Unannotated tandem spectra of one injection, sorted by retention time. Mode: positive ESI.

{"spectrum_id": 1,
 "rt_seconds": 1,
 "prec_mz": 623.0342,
 "Mz": [289.9435, 291.9393, 331.9533, 351.9615, 353.9583, 373.9657, 393.9688, 413.9774, 415.9715, 455.9874, 457.9789, 475.9935, 477.9890, 478.9926, 540.0068, 541.0103, 558.0175, 623.0316],
 "I": [73, 47, 113, 82, 46, 51, 190, 138, 122, 228, 53, 198, 407, 57, 999, 111, 298, 856]}

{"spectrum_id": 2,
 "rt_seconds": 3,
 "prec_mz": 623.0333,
 "Mz": [125.9907, 289.9440, 329.9589, 331.9524, 333.9527, 351.9615, 393.9700, 413.9787, 415.9744, 455.9857, 457.9834, 475.9946, 477.9908, 478.9850, 540.0073, 541.0069, 558.0178, 623.0337],
 "I": [55, 72, 50, 111, 48, 81, 207, 158, 148, 207, 78, 244, 397, 52, 990, 135, 327, 999]}

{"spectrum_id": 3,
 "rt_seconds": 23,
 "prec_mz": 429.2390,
 "Mz": [119.0310, 136.0625, 137.0445, 138.0511, 152.0578, 155.0817, 159.0339, 183.0723, 203.0994, 204.9763, 246.0498, 256.0059, 258.1244, 261.1414, 268.1230, 293.0519, 299.1020, 315.1451],
 "I": [46, 812, 999, 51, 109, 56, 182, 52, 51, 52, 46, 46, 64, 46, 75, 51, 44, 44]}

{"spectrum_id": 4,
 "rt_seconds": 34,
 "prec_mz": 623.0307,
 "Mz": [269.9385, 289.9378, 331.9552, 351.9512, 373.9646, 393.9707, 413.9734, 415.9739, 455.9873, 457.9825, 475.9932, 477.9218, 477.9868, 539.8919, 540.0055, 541.0043, 558.0201, 623.0339],
 "I": [49, 61, 157, 52, 57, 202, 124, 101, 182, 76, 220, 70, 406, 51, 971, 152, 289, 999]}

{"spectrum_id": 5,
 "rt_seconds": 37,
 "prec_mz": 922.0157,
 "Mz": [159.0234, 231.0051, 258.0972, 291.0350, 489.9582, 527.1637, 678.9335, 737.0865, 789.9774, 922.0165],
 "I": [52, 44, 63, 45, 35, 66, 38, 36, 52, 999]}

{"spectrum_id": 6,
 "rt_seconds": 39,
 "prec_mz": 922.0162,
 "Mz": [198.0726, 304.0179, 527.1406, 790.0001, 922.0081],
 "I": [44, 42, 46, 60, 999]}

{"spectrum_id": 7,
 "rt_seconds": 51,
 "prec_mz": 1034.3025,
 "Mz": [239.2027, 249.0361, 301.1375, 323.1089, 331.1350, 355.0587, 413.2092, 413.2623, 414.2683, 415.2693, 489.0694, 527.1609, 644.0317],
 "I": [37, 51, 141, 38, 39, 52, 145, 999, 185, 45, 35, 44, 56]}

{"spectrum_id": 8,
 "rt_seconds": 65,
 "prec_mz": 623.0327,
 "Mz": [289.9411, 331.9547, 333.9456, 351.9601, 353.9511, 373.9662, 393.9680, 413.9746, 415.9722, 455.9879, 457.9862, 475.9928, 477.9891, 478.9860, 540.0062, 541.0096, 558.0153, 623.0327],
 "I": [70, 158, 56, 119, 62, 61, 237, 152, 166, 205, 77, 304, 391, 59, 999, 128, 395, 945]}

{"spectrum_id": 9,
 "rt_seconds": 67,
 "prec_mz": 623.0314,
 "Mz": [287.9469, 289.9446, 290.9284, 331.9539, 333.9500, 351.9534, 393.9706, 413.9748, 415.9728, 455.9885, 457.9813, 475.9937, 477.9897, 478.9861, 540.0068, 541.0065, 558.0175, 623.0306],
 "I": [57, 70, 55, 126, 56, 103, 216, 135, 163, 198, 62, 248, 422, 61, 987, 99, 320, 999]}

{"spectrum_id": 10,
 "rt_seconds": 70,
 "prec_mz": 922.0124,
 "Mz": [301.1408, 353.1240, 413.2638, 532.0127, 621.6379, 632.5027, 676.7592, 679.0367, 789.9618, 790.0181, 922.0135],
 "I": [47, 26, 24, 25, 26, 27, 24, 31, 31, 32, 999]}

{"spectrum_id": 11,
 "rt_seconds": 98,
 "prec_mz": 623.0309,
 "Mz": [287.9474, 289.9466, 331.9492, 351.9581, 373.9650, 393.9693, 413.9761, 415.9732, 455.9850, 457.9833, 475.9932, 477.9902, 478.9866, 540.0081, 541.0060, 558.0146, 559.0279, 623.0306],
 "I": [46, 64, 124, 84, 48, 255, 154, 124, 162, 52, 228, 423, 54, 999, 115, 355, 56, 912]}

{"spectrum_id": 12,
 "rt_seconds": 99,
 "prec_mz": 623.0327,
 "Mz": [125.9890, 289.9435, 291.9363, 331.9520, 333.9500, 351.9598, 393.9688, 413.9767, 415.9736, 455.9866, 457.9848, 475.9943, 477.9886, 478.9896, 540.0052, 541.0060, 558.0168, 623.0327],
 "I": [48, 55, 46, 105, 46, 115, 186, 146, 119, 217, 80, 243, 387, 46, 999, 156, 344, 871]}

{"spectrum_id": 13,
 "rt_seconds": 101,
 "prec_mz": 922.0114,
 "Mz": [301.1523, 413.2675, 544.4573, 677.9431, 722.0034, 789.9843, 922.0074],
 "I": [48, 42, 29, 41, 28, 37, 999]}

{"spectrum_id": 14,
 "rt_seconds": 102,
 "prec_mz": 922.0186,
 "Mz": [249.9051, 301.1377, 509.7949, 533.0406, 622.0109, 789.9711, 790.0149, 796.8346, 808.0500, 922.0092],
 "I": [31, 36, 31, 29, 34, 53, 46, 31, 27, 999]}

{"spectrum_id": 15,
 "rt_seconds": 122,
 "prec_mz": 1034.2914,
 "Mz": [188.9899, 301.0939, 301.1403, 339.2049, 413.1565, 413.2621, 414.1685, 414.2661, 415.1474, 415.2805, 415.3107, 417.2737, 643.9726, 692.4531, 719.4240],
 "I": [26, 51, 115, 28, 41, 999, 38, 380, 34, 33, 30, 31, 33, 26, 34]}

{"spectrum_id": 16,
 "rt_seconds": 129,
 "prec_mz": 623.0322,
 "Mz": [289.9422, 291.9362, 329.9544, 331.9533, 351.9554, 393.9706, 413.9768, 415.9720, 455.9861, 457.9802, 475.9923, 477.9218, 477.9900, 540.0070, 541.0023, 558.0197, 559.0146, 623.0325],
 "I": [77, 54, 60, 99, 99, 234, 138, 136, 203, 60, 188, 54, 342, 999, 79, 299, 53, 911]}

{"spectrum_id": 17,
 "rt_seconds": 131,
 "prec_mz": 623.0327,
 "Mz": [287.9509, 289.9403, 291.9370, 331.9537, 351.9630, 373.9626, 393.9724, 413.9753, 415.9720, 455.9898, 457.9794, 475.9942, 477.9894, 478.9860, 540.0049, 541.0084, 558.0181, 623.0305],
 "I": [76, 82, 62, 136, 88, 56, 238, 167, 176, 200, 57, 219, 460, 57, 951, 123, 330, 999]}

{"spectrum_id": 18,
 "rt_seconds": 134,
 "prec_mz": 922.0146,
 "Mz": [145.0522, 302.0525, 413.2674, 722.5151, 789.8505, 790.0313, 922.0161],
 "I": [32, 28, 28, 28, 30, 35, 999]}

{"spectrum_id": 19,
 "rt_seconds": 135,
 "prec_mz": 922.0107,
 "Mz": [167.0015, 301.1380, 302.1312, 413.2633, 435.0750, 481.0659, 498.8823, 565.9375, 592.0410, 789.9889, 922.0168],
 "I": [25, 35, 38, 35, 27, 25, 29, 35, 25, 52, 999]}

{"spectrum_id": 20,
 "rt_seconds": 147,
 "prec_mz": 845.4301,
 "Mz": [123.0423, 207.0140, 222.0584, 267.1223, 286.9898, 347.0849, 348.1041, 349.0927, 409.0349, 413.2535, 426.1462, 455.1544, 456.0679, 456.1142, 456.1611, 457.0754, 585.6678, 807.9803],
 "I": [46, 45, 47, 46, 51, 225, 49, 51, 47, 91, 56, 999, 61, 49, 125, 43, 45, 43]}

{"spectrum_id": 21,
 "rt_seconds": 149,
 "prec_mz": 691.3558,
 "Mz": [185.0948, 188.9995, 255.0571, 299.1534, 301.0724, 301.1355, 302.0389, 302.0776, 302.1436, 303.0682, 303.1625, 337.0446, 369.2218, 413.2607, 414.2725, 622.0251],
 "I": [26, 32, 23, 29, 999, 164, 31, 108, 52, 66, 32, 26, 23, 526, 102, 41]}

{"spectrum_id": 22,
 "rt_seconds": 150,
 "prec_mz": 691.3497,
 "Mz": [186.0518, 189.0117, 226.0288, 227.0104, 301.0713, 301.1390, 302.0286, 302.0749, 302.1433, 303.0074, 303.0653, 303.1433, 319.0726, 342.1016, 413.2621, 414.2722, 415.2651, 454.6805],
 "I": [13, 54, 38, 12, 999, 89, 19, 158, 33, 12, 60, 16, 14, 14, 428, 110, 22, 12]}

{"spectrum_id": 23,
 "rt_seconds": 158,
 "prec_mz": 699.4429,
 "Mz": [189.0177, 301.0926, 301.1377, 302.1206, 302.1476, 305.1028, 307.1155, 309.1675, 311.1523, 343.1124, 361.1687, 413.2643, 414.2624, 415.2625, 421.2009, 423.2033, 454.2874, 522.1776],
 "I": [52, 23, 198, 28, 36, 22, 26, 68, 35, 30, 26, 999, 268, 40, 46, 32, 28, 22]}

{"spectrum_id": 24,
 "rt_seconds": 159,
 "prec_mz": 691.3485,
 "Mz": [146.0752, 149.0266, 226.0191, 295.0863, 301.0698, 301.1378, 302.0717, 302.1206, 302.1433, 303.0698, 342.1051, 405.1813, 407.2068, 408.2031, 413.2645, 414.1923, 414.2674, 415.2656],
 "I": [13, 14, 23, 13, 999, 80, 135, 18, 21, 71, 14, 16, 40, 15, 388, 19, 140, 30]}

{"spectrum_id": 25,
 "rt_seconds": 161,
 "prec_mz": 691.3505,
 "Mz": [146.0673, 189.0170, 226.0288, 227.0261, 291.1149, 301.0713, 301.1358, 302.0016, 302.0756, 302.1396, 303.0665, 407.1754, 407.2039, 413.1707, 413.2616, 414.2654, 415.2793, 416.2790],
 "I": [28, 21, 30, 19, 13, 999, 84, 22, 159, 22, 76, 20, 22, 31, 337, 128, 23, 17]}

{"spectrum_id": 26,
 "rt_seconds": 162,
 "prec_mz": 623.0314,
 "Mz": [289.9341, 331.9539, 349.9638, 351.9569, 353.9517, 393.9689, 395.9702, 413.9772, 415.9716, 455.9875, 457.9833, 475.9942, 477.9890, 540.0050, 541.0074, 558.0194, 559.0202, 623.0312],
 "I": [68, 113, 57, 86, 49, 188, 48, 140, 134, 204, 83, 218, 346, 912, 118, 261, 57, 999]}

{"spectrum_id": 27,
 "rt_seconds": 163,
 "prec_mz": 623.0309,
 "Mz": [289.9430, 290.9283, 331.9529, 351.9577, 373.9630, 393.9698, 413.9803, 415.9744, 455.9854, 457.9810, 475.9927, 477.9889, 478.9911, 540.0062, 541.0087, 558.0189, 559.0255, 623.0305],
 "I": [48, 50, 114, 74, 50, 205, 151, 126, 214, 60, 255, 371, 46, 955, 142, 341, 45, 999]}

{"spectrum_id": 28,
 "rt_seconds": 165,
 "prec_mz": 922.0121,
 "Mz": [213.0697, 227.1148, 259.0802, 301.0655, 302.0666, 346.0337, 353.0359, 353.3411, 413.2532, 416.0733, 521.2363, 644.3347, 676.1379, 789.9994, 922.0119],
 "I": [29, 49, 28, 185, 28, 30, 32, 28, 44, 32, 29, 33, 29, 69, 999]}

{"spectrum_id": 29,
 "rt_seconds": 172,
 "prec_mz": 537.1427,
 "Mz": [120.0801, 205.0175, 222.9821, 223.0287, 224.0350, 227.0182, 240.9698, 241.0381, 242.0432, 243.0377, 259.0477, 260.0551, 264.0525, 353.0551, 371.0759, 372.0581, 372.0882, 389.0854],
 "I": [18, 115, 24, 307, 51, 17, 31, 999, 98, 22, 167, 27, 64, 30, 130, 28, 18, 98]}

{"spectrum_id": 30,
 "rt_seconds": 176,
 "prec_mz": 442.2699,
 "Mz": [95.0601, 133.0992, 145.0941, 173.0311, 186.1236, 194.0897, 227.1434, 230.1696, 252.0440, 258.1571, 275.2120, 277.1958, 395.1921, 406.2463, 424.2569, 425.2568, 440.2233, 442.2717],
 "I": [47, 47, 49, 49, 58, 73, 72, 67, 51, 265, 73, 49, 51, 119, 356, 81, 54, 999]}

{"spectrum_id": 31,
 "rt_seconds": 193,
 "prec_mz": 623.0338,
 "Mz": [287.9440, 289.9442, 329.9547, 331.9511, 351.9620, 373.9643, 393.9711, 413.9767, 415.9731, 455.9913, 457.9839, 475.9906, 477.9885, 478.9896, 540.0058, 541.0066, 558.0144, 623.0300],
 "I": [48, 81, 48, 127, 99, 61, 246, 146, 121, 178, 69, 218, 462, 47, 999, 98, 338, 978]}

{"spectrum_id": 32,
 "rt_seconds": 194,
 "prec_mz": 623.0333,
 "Mz": [287.9469, 289.9397, 291.9407, 329.9560, 331.9525, 333.9529, 351.9612, 393.9689, 395.9646, 413.9738, 415.9706, 455.9884, 475.9956, 477.9876, 540.0036, 541.0049, 558.0148, 623.0319],
 "I": [68, 69, 54, 58, 110, 51, 90, 221, 51, 138, 118, 183, 244, 436, 999, 137, 370, 975]}

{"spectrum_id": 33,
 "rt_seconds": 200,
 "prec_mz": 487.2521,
 "Mz": [130.0901, 137.0560, 138.0507, 140.0576, 145.0074, 145.0265, 151.0753, 174.1457, 177.0547, 178.0611, 237.0689, 248.1432, 254.1031, 277.0840, 286.1265, 339.1032, 345.1394, 414.1148],
 "I": [41, 298, 41, 31, 45, 79, 71, 36, 999, 60, 32, 32, 39, 36, 33, 31, 52, 31]}

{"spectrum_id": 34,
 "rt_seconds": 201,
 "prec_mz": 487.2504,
 "Mz": [109.1000, 110.0632, 114.0974, 115.0831, 131.1290, 136.0717, 137.0562, 138.0678, 145.0277, 151.0862, 177.0547, 178.0660, 189.1279, 197.1244, 207.0639, 248.1266, 304.1779, 358.1402],
 "I": [47, 52, 48, 61, 56, 45, 225, 92, 78, 61, 999, 78, 66, 50, 46, 45, 65, 48]}

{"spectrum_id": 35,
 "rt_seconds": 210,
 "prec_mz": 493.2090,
 "Mz": [195.1167, 196.1184, 197.1309, 209.1315, 211.1490, 219.1174, 221.1234, 237.1240, 239.1381, 241.1174, 255.1383, 256.1417, 267.1315, 283.1307, 285.1507, 293.1176, 311.1243, 357.1279],
 "I": [999, 148, 170, 243, 238, 434, 137, 676, 341, 432, 226, 160, 252, 431, 129, 193, 481, 279]}

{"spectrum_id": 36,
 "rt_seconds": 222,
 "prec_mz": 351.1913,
 "Mz": [134.1056, 135.0665, 136.0739, 138.0926, 148.0746, 152.0682, 164.0698, 166.0872, 167.0883, 172.1223, 194.0803, 195.0741, 206.0417, 214.1222, 224.0940, 231.1058, 231.1447, 259.1473],
 "I": [93, 119, 176, 238, 458, 86, 91, 999, 149, 98, 511, 96, 79, 102, 242, 83, 327, 190]}

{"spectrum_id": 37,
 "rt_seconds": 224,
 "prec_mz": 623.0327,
 "Mz": [289.9403, 329.9611, 331.9565, 351.9578, 353.9572, 373.9621, 393.9680, 413.9761, 415.9715, 455.9906, 457.9864, 475.9908, 477.9863, 478.9819, 540.0059, 541.0072, 558.0187, 623.0324],
 "I": [73, 45, 89, 109, 50, 51, 184, 122, 163, 154, 69, 215, 337, 48, 999, 124, 352, 997]}

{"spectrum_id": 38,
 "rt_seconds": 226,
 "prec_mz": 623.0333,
 "Mz": [287.9452, 289.9443, 331.9535, 333.9514, 351.9582, 353.9497, 393.9721, 395.9652, 413.9754, 415.9735, 455.9822, 457.9846, 475.9940, 477.9903, 540.0072, 541.0042, 558.0159, 623.0306],
 "I": [56, 67, 136, 62, 119, 54, 225, 56, 137, 164, 193, 66, 236, 406, 999, 116, 347, 962]}

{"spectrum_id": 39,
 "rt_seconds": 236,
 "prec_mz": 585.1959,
 "Mz": [219.0629, 271.0961, 281.0738, 282.0848, 301.1036, 313.0266, 313.1079, 314.1048, 331.1038, 413.2598, 462.1573, 471.1411, 485.1661, 513.1492, 531.0912, 531.1640, 532.1662, 549.1690],
 "I": [59, 87, 105, 75, 205, 57, 999, 206, 67, 52, 43, 58, 43, 123, 51, 280, 74, 75]}

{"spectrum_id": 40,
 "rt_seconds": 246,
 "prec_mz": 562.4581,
 "Mz": [131.1210, 143.0901, 171.1568, 188.1743, 295.1556, 396.3185, 413.2550, 414.3435, 432.3460, 433.3394, 434.3515, 526.4313, 527.4044, 544.4587, 545.4088, 545.4562, 560.4420, 562.4544],
 "I": [20, 21, 30, 30, 25, 20, 22, 69, 308, 54, 19, 25, 22, 107, 28, 53, 20, 999]}

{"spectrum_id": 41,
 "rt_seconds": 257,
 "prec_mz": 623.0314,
 "Mz": [269.9350, 287.9519, 289.9391, 291.9388, 331.9510, 351.9594, 353.9575, 393.9705, 413.9774, 415.9705, 455.9870, 475.9973, 477.9861, 478.9936, 540.0057, 541.0108, 558.0157, 623.0320],
 "I": [69, 51, 58, 48, 123, 92, 59, 220, 134, 119, 196, 185, 306, 53, 986, 145, 335, 999]}

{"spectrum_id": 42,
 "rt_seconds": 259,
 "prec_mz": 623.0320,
 "Mz": [287.9512, 289.9420, 331.9545, 351.9616, 353.9536, 393.9692, 395.9700, 413.9772, 415.9703, 455.9848, 457.9766, 475.9901, 477.9883, 478.9709, 540.0067, 541.0082, 558.0182, 623.0321],
 "I": [53, 82, 115, 92, 51, 248, 50, 140, 171, 175, 49, 224, 343, 65, 999, 119, 361, 985]}

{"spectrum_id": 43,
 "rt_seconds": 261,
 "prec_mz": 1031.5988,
 "Mz": [301.1374, 337.2574, 413.2569, 414.2328, 414.2586, 462.2647, 463.2733, 464.2696, 480.1662, 480.2734, 481.2803, 498.2409, 498.2859, 499.2974, 516.2980, 538.2844, 560.2578, 561.2812],
 "I": [51, 93, 229, 47, 49, 999, 219, 177, 40, 332, 165, 44, 285, 85, 55, 52, 65, 53]}

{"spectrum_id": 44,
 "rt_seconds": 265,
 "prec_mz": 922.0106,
 "Mz": [183.1200, 387.2020, 413.2681, 414.2778, 419.2307, 441.2916, 443.1407, 443.1817, 449.2355, 462.2778, 475.0026, 529.3330, 530.3090, 531.2932, 531.3785, 533.2158, 560.2573, 922.0167],
 "I": [41, 61, 42, 41, 39, 39, 39, 56, 45, 112, 42, 63, 48, 39, 43, 39, 46, 999]}

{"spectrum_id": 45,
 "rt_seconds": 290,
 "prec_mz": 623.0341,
 "Mz": [289.9417, 331.9543, 351.9568, 353.9541, 373.9655, 393.9732, 395.9645, 413.9739, 415.9762, 455.9891, 457.9925, 475.9944, 477.9872, 478.9860, 540.0056, 541.0056, 558.0154, 623.0309],
 "I": [59, 110, 61, 40, 63, 233, 52, 132, 152, 156, 60, 212, 336, 55, 859, 109, 317, 999]}

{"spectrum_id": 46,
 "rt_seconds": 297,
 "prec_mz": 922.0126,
 "Mz": [135.1152, 184.0739, 215.1748, 255.2204, 319.2038, 355.2613, 373.2751, 415.2790, 431.2393, 431.2776, 432.2920, 478.2574, 511.1937, 515.2638, 516.3122, 527.2916, 529.2772, 922.0089],
 "I": [48, 63, 47, 52, 55, 83, 63, 58, 70, 210, 64, 62, 50, 83, 45, 49, 61, 999]}

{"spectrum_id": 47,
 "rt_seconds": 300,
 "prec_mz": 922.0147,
 "Mz": [190.0205, 247.2044, 403.1841, 413.2503, 415.2886, 461.2673, 472.3714, 525.2902, 526.3173, 527.2958, 529.3118, 531.2057, 531.2952, 562.2487, 563.2909, 577.2839, 696.0098, 922.0127],
 "I": [57, 63, 57, 63, 71, 72, 66, 94, 62, 62, 110, 95, 83, 62, 59, 58, 68, 999]}

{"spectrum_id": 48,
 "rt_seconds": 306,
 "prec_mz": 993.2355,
 "Mz": [221.1546, 339.2640, 357.2768, 358.2819, 359.2849, 375.2862, 376.2920, 397.2703, 413.2663, 415.2800, 416.2839, 417.2824, 433.2881, 600.4393, 600.9253, 785.5931, 807.5678, 808.5748],
 "I": [12, 24, 999, 270, 45, 97, 29, 22, 21, 877, 245, 46, 16, 24, 14, 18, 59, 29]}

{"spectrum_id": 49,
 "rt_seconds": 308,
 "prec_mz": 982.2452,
 "Mz": [221.1521, 339.2667, 357.2765, 358.2802, 359.2800, 375.2866, 376.2931, 785.5889, 786.5947],
 "I": [11, 25, 999, 273, 39, 100, 22, 30, 15]}

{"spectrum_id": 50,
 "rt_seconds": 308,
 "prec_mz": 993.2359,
 "Mz": [339.2614, 357.2768, 358.2796, 359.2784, 375.2875, 376.2937, 397.2774, 398.2614, 413.2581, 414.2690, 415.2799, 416.1961, 416.2828, 417.2883, 433.2910, 785.5751, 807.5825, 808.5689],
 "I": [33, 999, 236, 40, 99, 20, 28, 11, 37, 12, 843, 14, 220, 38, 19, 18, 44, 24]}

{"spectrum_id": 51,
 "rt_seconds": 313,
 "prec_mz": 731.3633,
 "Mz": [152.0724, 176.9962, 207.1359, 256.2632, 269.0402, 277.0929, 327.0931, 340.2810, 341.1446, 413.2455, 414.2707, 431.1011, 447.2333, 477.2549, 478.2640, 485.2945, 486.2985, 729.4487],
 "I": [62, 121, 64, 64, 999, 252, 67, 65, 69, 165, 62, 79, 71, 396, 195, 230, 105, 145]}

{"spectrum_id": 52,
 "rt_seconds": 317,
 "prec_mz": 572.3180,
 "Mz": [109.0277, 127.0394, 184.0432, 207.0055, 238.2530, 239.2545, 243.0241, 256.2543, 277.0797, 286.0706, 336.2285, 337.2358, 462.2615, 463.2592, 480.2708, 481.2770, 483.3038, 572.3122],
 "I": [78, 42, 45, 92, 999, 218, 103, 127, 62, 84, 157, 48, 70, 50, 176, 70, 63, 60]}

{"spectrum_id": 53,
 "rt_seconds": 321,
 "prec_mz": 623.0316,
 "Mz": [204.9711, 289.9413, 331.9485, 351.9585, 373.9544, 393.9688, 413.9759, 415.9714, 455.9863, 457.9856, 475.9933, 477.9900, 539.9088, 540.0064, 541.0071, 558.0165, 559.0185, 623.0298],
 "I": [54, 89, 148, 101, 68, 224, 185, 157, 209, 92, 269, 395, 72, 999, 127, 357, 50, 856]}

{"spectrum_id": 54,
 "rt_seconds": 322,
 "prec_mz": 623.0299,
 "Mz": [269.9427, 289.9425, 331.9545, 333.9515, 351.9587, 393.9713, 395.9689, 413.9756, 415.9706, 455.9907, 457.9815, 475.9937, 477.9899, 539.9095, 540.0062, 541.0081, 558.0156, 623.0308],
 "I": [52, 60, 100, 50, 67, 221, 51, 208, 125, 193, 58, 197, 397, 54, 999, 124, 303, 892]}

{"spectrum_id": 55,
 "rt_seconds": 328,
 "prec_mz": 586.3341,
 "Mz": [98.9846, 109.0288, 142.0270, 152.0722, 184.0356, 207.0039, 243.0237, 252.2674, 253.2709, 254.2747, 270.2772, 286.0688, 350.2452, 351.2520, 476.2741, 494.2844, 495.2909, 586.3316],
 "I": [47, 52, 28, 33, 31, 125, 73, 999, 173, 26, 77, 130, 138, 30, 66, 180, 58, 24]}

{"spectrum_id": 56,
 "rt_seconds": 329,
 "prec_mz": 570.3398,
 "Mz": [108.0210, 109.0071, 120.0199, 126.0294, 127.0420, 145.0605, 150.0292, 168.0428, 184.0726, 234.0556, 252.0611, 253.0457, 270.0724, 316.2365, 334.2450, 335.2598, 460.2794, 478.2863],
 "I": [134, 128, 114, 440, 151, 170, 419, 130, 159, 195, 999, 102, 111, 185, 738, 155, 690, 265]}

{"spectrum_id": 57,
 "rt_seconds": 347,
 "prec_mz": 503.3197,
 "Mz": [104.1076, 146.9824, 184.0720, 185.0410, 194.9850, 195.0048, 259.0800, 277.0886, 278.0896, 278.2955, 279.1004, 341.2717, 443.2517, 471.1879, 471.2900, 472.2929, 473.3132, 503.3158],
 "I": [15, 10, 12, 18, 9, 10, 18, 330, 34, 8, 10, 13, 27, 10, 214, 44, 15, 999]}

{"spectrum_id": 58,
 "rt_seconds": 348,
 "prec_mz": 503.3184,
 "Mz": [109.0952, 184.0668, 185.0440, 195.0021, 259.0829, 277.0850, 278.0456, 278.0968, 311.0661, 341.2664, 443.2453, 444.2717, 471.2913, 472.3013, 473.3116, 500.2698, 501.3546, 503.3191],
 "I": [14, 13, 14, 22, 17, 274, 18, 26, 11, 23, 31, 11, 238, 77, 17, 16, 14, 999]}

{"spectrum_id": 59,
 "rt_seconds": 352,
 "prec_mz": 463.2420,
 "Mz": [98.9832, 155.0118, 176.9931, 184.0654, 195.0026, 196.0044, 251.0265, 252.0316, 290.2803, 291.2866, 308.2943, 309.2972, 343.2102, 371.1867, 388.2610, 389.2117, 445.2176, 463.2414],
 "I": [88, 237, 999, 91, 747, 67, 951, 83, 772, 184, 446, 112, 61, 222, 113, 69, 67, 677]}

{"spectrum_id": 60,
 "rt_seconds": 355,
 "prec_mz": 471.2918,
 "Mz": [104.1054, 184.0767, 185.0472, 201.0337, 243.0782, 246.9927, 266.2846, 267.2878, 284.2947, 285.2909, 297.2142, 297.2419, 298.2489, 299.2566, 301.1400, 420.2673, 438.3023, 471.2900],
 "I": [12, 12, 7, 10, 9, 13, 136, 18, 33, 9, 8, 11, 9, 13, 9, 9, 17, 999]}

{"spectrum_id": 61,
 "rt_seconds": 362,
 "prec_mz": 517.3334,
 "Mz": [104.1061, 146.9837, 184.0684, 185.0391, 259.0783, 277.0874, 278.0937, 279.0894, 313.2659, 355.2800, 459.2496, 485.3082, 486.3139, 487.3074, 515.3053, 517.3320],
 "I": [12, 6, 14, 9, 10, 301, 30, 8, 6, 19, 17, 205, 67, 9, 5, 999]}

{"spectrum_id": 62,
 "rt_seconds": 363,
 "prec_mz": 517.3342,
 "Mz": [104.1069, 146.9836, 184.0767, 185.0330, 259.0774, 277.0891, 278.0908, 355.2782, 459.2463, 485.2451, 485.3049, 486.2347, 486.3124, 487.3084, 517.3329],
 "I": [9, 6, 9, 14, 9, 313, 30, 23, 13, 21, 178, 7, 53, 7, 999]}

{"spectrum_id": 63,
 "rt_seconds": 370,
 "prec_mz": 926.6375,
 "Mz": [127.0377, 163.0609, 173.0219, 198.0514, 292.2990, 293.3042, 301.2718, 302.2747, 310.3092, 311.3140, 371.2827, 446.3006, 447.3037, 464.3102, 465.3163, 466.3177, 477.2550, 530.3569],
 "I": [58, 39, 68, 55, 384, 77, 291, 79, 238, 69, 55, 195, 57, 999, 252, 80, 61, 41]}

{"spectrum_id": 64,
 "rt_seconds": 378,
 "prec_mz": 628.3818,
 "Mz": [110.0612, 122.0602, 134.0569, 140.0687, 152.0679, 170.0793, 188.0910, 189.0987, 206.0991, 220.0387, 276.0680, 294.3080, 317.2071, 335.1231, 466.3263, 528.3315, 544.3309, 546.3522],
 "I": [136, 369, 137, 298, 305, 359, 999, 135, 217, 613, 276, 279, 340, 185, 180, 122, 324, 322]}

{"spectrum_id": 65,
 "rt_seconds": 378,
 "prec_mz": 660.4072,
 "Mz": [122.0588, 152.0696, 184.0738, 188.0919, 235.1283, 276.0597, 294.0729, 312.3243, 335.1241, 336.1204, 341.3108, 342.0927, 345.2043, 349.1414, 349.2328, 350.2390, 351.2465, 544.3401],
 "I": [15, 21, 25, 44, 17, 25, 84, 14, 135, 34, 13, 24, 17, 26, 999, 208, 41, 22]}

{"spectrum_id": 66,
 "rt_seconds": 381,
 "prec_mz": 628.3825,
 "Mz": [122.0589, 134.0551, 140.0687, 152.0703, 170.0789, 188.0915, 206.0987, 220.0355, 276.0639, 277.0634, 294.3125, 312.3251, 349.2304, 350.2312, 466.3363, 544.3380, 545.3450, 546.3547],
 "I": [492, 154, 336, 348, 224, 866, 194, 509, 348, 106, 225, 172, 999, 117, 176, 466, 228, 165]}

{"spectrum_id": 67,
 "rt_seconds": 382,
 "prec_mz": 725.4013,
 "Mz": [105.0728, 146.9854, 184.0734, 185.0707, 301.1410, 335.1205, 335.3377, 336.0609, 336.0894, 336.1270, 338.2678, 349.2122, 373.2261, 413.2632, 414.2746, 415.2686, 723.3964, 723.4999],
 "I": [85, 71, 224, 68, 269, 999, 49, 58, 48, 378, 48, 59, 76, 709, 127, 65, 89, 57]}

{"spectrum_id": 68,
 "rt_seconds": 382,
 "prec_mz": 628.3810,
 "Mz": [122.0587, 140.0683, 152.0672, 170.0797, 188.0916, 189.0984, 206.1035, 220.0386, 250.0525, 276.0615, 294.3167, 301.1349, 349.2325, 350.2332, 351.2440, 544.3332, 545.3434, 556.3239],
 "I": [654, 343, 397, 220, 999, 86, 183, 520, 82, 404, 181, 121, 678, 120, 80, 580, 220, 86]}

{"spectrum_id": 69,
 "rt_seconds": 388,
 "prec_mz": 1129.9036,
 "Mz": [135.1181, 149.1312, 163.1493, 169.1229, 177.1634, 195.1391, 223.1706, 237.1844, 245.2190, 249.1839, 277.2183, 323.2687, 341.2802, 342.2844, 359.2921, 360.2961, 361.3024, 546.3490],
 "I": [24, 29, 31, 23, 22, 41, 46, 31, 23, 25, 23, 37, 145, 35, 999, 243, 35, 32]}

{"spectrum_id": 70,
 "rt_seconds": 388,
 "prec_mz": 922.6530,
 "Mz": [104.1066, 105.1066, 146.9817, 184.0744, 198.9757, 341.3048, 461.2549, 487.1573, 487.2772, 488.2816, 489.2824, 542.3180, 545.2901, 546.2128, 546.3513, 547.3523, 548.2961, 548.3568],
 "I": [208, 17, 21, 10, 13, 24, 11, 11, 443, 101, 22, 17, 24, 31, 999, 245, 41, 42]}

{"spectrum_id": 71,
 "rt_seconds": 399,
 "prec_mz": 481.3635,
 "Mz": [98.9840, 104.1032, 105.0714, 155.0093, 159.1200, 161.1293, 175.1481, 181.0236, 184.0721, 187.1519, 189.1617, 190.9613, 203.1823, 207.1714, 221.1838, 227.1781, 310.3175, 341.3057],
 "I": [291, 189, 104, 999, 135, 134, 162, 93, 266, 110, 190, 98, 217, 107, 97, 115, 237, 145]}

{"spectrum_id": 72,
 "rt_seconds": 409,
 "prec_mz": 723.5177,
 "Mz": [171.0045, 184.0726, 189.0199, 206.0246, 301.1400, 302.1345, 317.2049, 331.2205, 333.2387, 334.2431, 335.2450, 413.2630, 414.2664, 415.2333, 415.2691, 431.2722, 454.2589, 721.3989],
 "I": [30, 74, 35, 23, 137, 28, 16, 25, 591, 120, 18, 999, 274, 17, 60, 15, 16, 16]}

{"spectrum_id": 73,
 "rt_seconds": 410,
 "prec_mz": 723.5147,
 "Mz": [171.0058, 184.0698, 189.0114, 206.0124, 301.1403, 302.1437, 317.1963, 326.0653, 331.2247, 333.2380, 334.2442, 335.2571, 413.2639, 414.2668, 415.2675, 454.2758, 666.4894, 721.4217],
 "I": [23, 65, 40, 24, 148, 26, 24, 25, 22, 579, 123, 16, 999, 206, 26, 16, 24, 30]}

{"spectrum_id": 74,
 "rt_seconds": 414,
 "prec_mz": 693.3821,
 "Mz": [184.0732, 185.0413, 186.0472, 293.0980, 357.2401, 358.2379, 413.2624, 423.2684, 424.2733, 585.3244, 586.3278, 587.3266, 588.3223, 691.4527, 693.3793],
 "I": [21, 105, 12, 35, 45, 11, 14, 40, 10, 935, 268, 68, 14, 11, 999]}

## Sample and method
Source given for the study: animalia
Mass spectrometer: maXis
Preparation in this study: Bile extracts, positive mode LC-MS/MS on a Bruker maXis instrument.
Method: positive mode LC-MS/MS, maXis
Material: bile
Title: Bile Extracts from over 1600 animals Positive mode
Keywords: Bile Acids, Animals, Bile Salts
Repository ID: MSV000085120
